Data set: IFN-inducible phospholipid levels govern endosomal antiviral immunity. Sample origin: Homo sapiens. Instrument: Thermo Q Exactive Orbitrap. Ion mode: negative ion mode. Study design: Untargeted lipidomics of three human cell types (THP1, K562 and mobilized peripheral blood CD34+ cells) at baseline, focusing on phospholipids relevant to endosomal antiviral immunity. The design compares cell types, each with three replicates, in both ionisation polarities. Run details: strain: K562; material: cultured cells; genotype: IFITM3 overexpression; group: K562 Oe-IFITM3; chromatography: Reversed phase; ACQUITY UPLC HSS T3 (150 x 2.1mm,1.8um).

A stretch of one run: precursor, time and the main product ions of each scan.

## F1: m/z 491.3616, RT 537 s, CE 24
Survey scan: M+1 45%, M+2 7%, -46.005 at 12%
[61.937,61], [92.074,86], [153.010,100], [367.895,88]

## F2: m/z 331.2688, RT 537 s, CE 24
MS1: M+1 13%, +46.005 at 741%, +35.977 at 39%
[65.053,17], [131.071,19], [278.349,19], [331.267,100]

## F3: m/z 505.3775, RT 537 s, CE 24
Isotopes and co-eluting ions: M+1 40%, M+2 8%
[59.013,100], [164.935,10], [213.912,10], [393.764,10]

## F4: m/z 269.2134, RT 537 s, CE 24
[59.013,73], [64.095,10], [183.073,14], [267.234,36], [269.213,100]

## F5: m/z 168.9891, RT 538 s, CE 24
[51.976,14], [61.987,96], [83.024,100], [84.049,14], [125.096,19]
[168.989,29]

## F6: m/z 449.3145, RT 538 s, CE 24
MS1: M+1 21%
[61.987,100], [68.935,66], [92.076,73], [170.989,71], [237.869,69]
[251.223,96], [255.110,76], [309.120,89]

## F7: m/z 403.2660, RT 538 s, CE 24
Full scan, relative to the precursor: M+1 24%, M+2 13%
[92.873,16], [104.014,16], [164.876,20], [403.265,100]

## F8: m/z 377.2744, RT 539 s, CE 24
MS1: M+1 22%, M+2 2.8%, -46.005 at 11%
[61.987,94], [75.538,99], [128.750,96], [175.067,100]

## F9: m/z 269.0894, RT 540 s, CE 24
[59.013,100], [175.901,14], [199.219,13], [240.870,15], [267.233,40]

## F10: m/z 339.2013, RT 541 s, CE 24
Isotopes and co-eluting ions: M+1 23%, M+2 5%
[61.987,1], [92.072,1], [92.077,2], [339.201,100]

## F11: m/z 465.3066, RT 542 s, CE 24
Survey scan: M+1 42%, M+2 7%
[58.075,11], [59.012,34], [61.987,47], [78.063,10], [78.068,11]
[93.954,10], [128.168,11], [133.146,11], [165.175,12], [231.920,11]
[465.306,100]

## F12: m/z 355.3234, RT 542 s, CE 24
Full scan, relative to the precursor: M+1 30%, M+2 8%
[61.987,11], [85.044,8], [87.947,8], [92.077,10], [355.323,100]
